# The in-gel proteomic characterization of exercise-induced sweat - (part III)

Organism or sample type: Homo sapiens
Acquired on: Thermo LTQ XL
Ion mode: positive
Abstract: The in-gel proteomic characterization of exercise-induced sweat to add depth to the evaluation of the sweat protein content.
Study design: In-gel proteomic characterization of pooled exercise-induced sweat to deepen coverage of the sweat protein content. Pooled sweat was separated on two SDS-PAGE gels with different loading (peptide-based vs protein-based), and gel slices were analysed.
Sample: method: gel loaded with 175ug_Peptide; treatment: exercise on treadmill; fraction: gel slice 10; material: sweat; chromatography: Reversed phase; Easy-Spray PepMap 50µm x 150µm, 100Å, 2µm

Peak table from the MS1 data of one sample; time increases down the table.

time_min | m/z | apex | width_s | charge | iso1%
45.65 | 1137.679 | 4.2e4 | 65 | 1 | 52
45.65 | 429.173 | 4.1e4 | 56 | - | -
45.65 | 762.342 | 4.0e4 | 56 | - | -
45.65 | 1000.620 | 3.6e4 | 46 | - | -
45.65 | 860.427 | 3.5e4 | 46 | - | -
45.65 | 506.236 | 3.4e4 | 84 | - | -
45.65 | 413.251 | 3.4e4 | 113 | - | -
45.65 | 853.551 | 3.3e4 | 56 | - | -
45.65 | 1221.285 | 3.2e4 | 37 | - | -
45.65 | 1101.566 | 3.2e4 | 56 | - | -
45.65 | 925.651 | 3.2e4 | 84 | - | -
45.65 | 990.610 | 3.1e4 | 37 | - | -
45.65 | 579.289 | 3.1e4 | 46 | - | -
45.65 | 514.342 | 3.1e4 | 27 | - | -
45.65 | 1265.737 | 3.1e4 | 65 | - | -
45.65 | 1275.177 | 2.9e4 | 84 | - | -
45.65 | 473.214 | 2.9e4 | 65 | - | -
45.65 | 1127.333 | 2.8e4 | 65 | - | -
45.65 | 1104.575 | 2.8e4 | 75 | - | -
45.65 | 372.152 | 2.7e4 | 37 | - | -
45.65 | 1343.205 | 2.7e4 | 75 | 2 | 154
45.65 | 1073.219 | 2.7e4 | 84 | - | -
45.65 | 1147.595 | 2.7e4 | 103 | - | -
45.65 | 1124.185 | 2.6e4 | 37 | - | -
45.65 | 922.479 | 2.6e4 | 56 | - | -
45.65 | 930.487 | 2.6e4 | 56 | 2 | 61
45.65 | 786.487 | 2.6e4 | 75 | - | -
45.65 | 1548.731 | 2.5e4 | 46 | - | -
45.65 | 498.340 | 2.5e4 | 84 | - | -
45.65 | 1135.587 | 2.4e4 | 75 | - | -
45.65 | 1092.827 | 2.3e4 | 65 | - | -
45.65 | 559.236 | 2.3e4 | 65 | - | -
45.65 | 1194.613 | 2.2e4 | 75 | - | -
45.65 | 383.302 | 2.2e4 | 84 | - | -
45.65 | 365.194 | 2.2e4 | 65 | - | -
45.65 | 1119.584 | 2.2e4 | 94 | - | -
45.65 | 1104.374 | 2.1e4 | 46 | - | -
45.65 | 1100.577 | 2.1e4 | 56 | - | -
45.65 | 1156.086 | 2.1e4 | 84 | - | -
45.65 | 1105.559 | 2.1e4 | 84 | - | -
45.65 | 959.029 | 2.1e4 | 56 | - | -
45.65 | 576.241 | 2.0e4 | 56 | - | -
45.65 | 1093.574 | 2.0e4 | 37 | - | -
45.65 | 1007.481 | 1.9e4 | 84 | - | -
45.65 | 761.359 | 1.9e4 | 84 | - | -
45.65 | 1007.544 | 1.9e4 | 46 | - | -
45.65 | 1150.595 | 1.8e4 | 141 | - | -
45.65 | 849.531 | 1.8e4 | 84 | - | -
45.65 | 1695.893 | 1.7e4 | 65 | - | -
45.80 | 1120.564 | 2.5e5 | 75 | 1 | 62
45.80 | 1138.843 | 1.7e5 | 37 | 1 | 49
45.80 | 560.785 | 9.4e4 | 75 | 2 | 50
45.80 | 1106.332 | 8.9e4 | 56 | 2 | 122
45.80 | 1139.342 | 8.4e4 | 94 | 2 | 99
45.80 | 924.483 | 7.5e4 | 37 | 3 | 177
45.80 | 1109.579 | 7.4e4 | 46 | - | -
45.80 | 1109.179 | 5.9e4 | 65 | - | -
45.80 | 924.983 | 5.9e4 | 46 | 2 | 124
45.80 | 1109.379 | 5.8e4 | 46 | - | -
45.80 | 636.346 | 5.3e4 | 75 | - | -
45.80 | 1138.343 | 5.2e4 | 56 | - | -
45.80 | 646.318 | 4.8e4 | 56 | - | -
45.80 | 1035.310 | 4.6e4 | 65 | - | -
45.80 | 412.146 | 4.1e4 | 56 | - | -
45.80 | 927.153 | 3.7e4 | 56 | - | -
45.80 | 924.317 | 3.5e4 | 56 | - | -
45.80 | 526.335 | 3.3e4 | 75 | - | -
45.80 | 1000.532 | 3.1e4 | 28 | 1 | 78
45.80 | 740.467 | 3.0e4 | 75 | - | -
45.80 | 1167.613 | 2.6e4 | 56 | - | -
45.80 | 1117.181 | 2.6e4 | 46 | 1 | 111
45.80 | 609.263 | 2.5e4 | 46 | - | -
45.80 | 775.370 | 2.3e4 | 46 | - | -
45.80 | 861.411 | 2.3e4 | 103 | - | -
45.80 | 558.215 | 2.3e4 | 65 | - | -
45.80 | 1560.905 | 2.2e4 | 46 | - | -
45.80 | 848.403 | 2.2e4 | 94 | 2 | 114
45.80 | 1070.566 | 2.2e4 | 122 | - | -
45.80 | 963.526 | 2.0e4 | 141 | - | -
45.80 | 1137.908 | 1.9e4 | 46 | 3 | 318
45.80 | 841.989 | 1.8e4 | 94 | - | -
45.80 | 1123.987 | 1.8e4 | 56 | - | -
45.80 | 707.384 | 1.7e4 | 84 | - | -
45.80 | 1202.646 | 1.6e4 | 94 | - | -
45.80 | 1134.087 | 1.5e4 | 65 | - | -
45.80 | 1103.579 | 1.5e4 | 208 | - | -
45.80 | 1197.622 | 1.5e4 | 103 | - | -
45.80 | 962.506 | 1.1e4 | 46 | - | -
45.95 | 1118.382 | 2.8e4 | 123 | 1 | 58
45.95 | 1031.554 | 2.0e4 | 65 | - | -
45.95 | 1104.889 | 1.2e4 | 132 | - | -
45.95 | 385.256 | 1.2e4 | 103 | - | -
46.12 | 1115.584 | 3.4e4 | 151 | - | -
46.12 | 1118.583 | 3.3e4 | 75 | - | -
46.12 | 1092.076 | 1.3e4 | 132 | 1 | 80
46.12 | 705.285 | 9.9e3 | 65 | - | -
46.12 | 1105.222 | 9.9e3 | 113 | - | -
46.27 | 1118.782 | 2.8e4 | 76 | 1 | 25
46.27 | 1110.781 | 2.5e4 | 122 | - | -
46.43 | 1118.982 | 3.1e4 | 141 | - | -
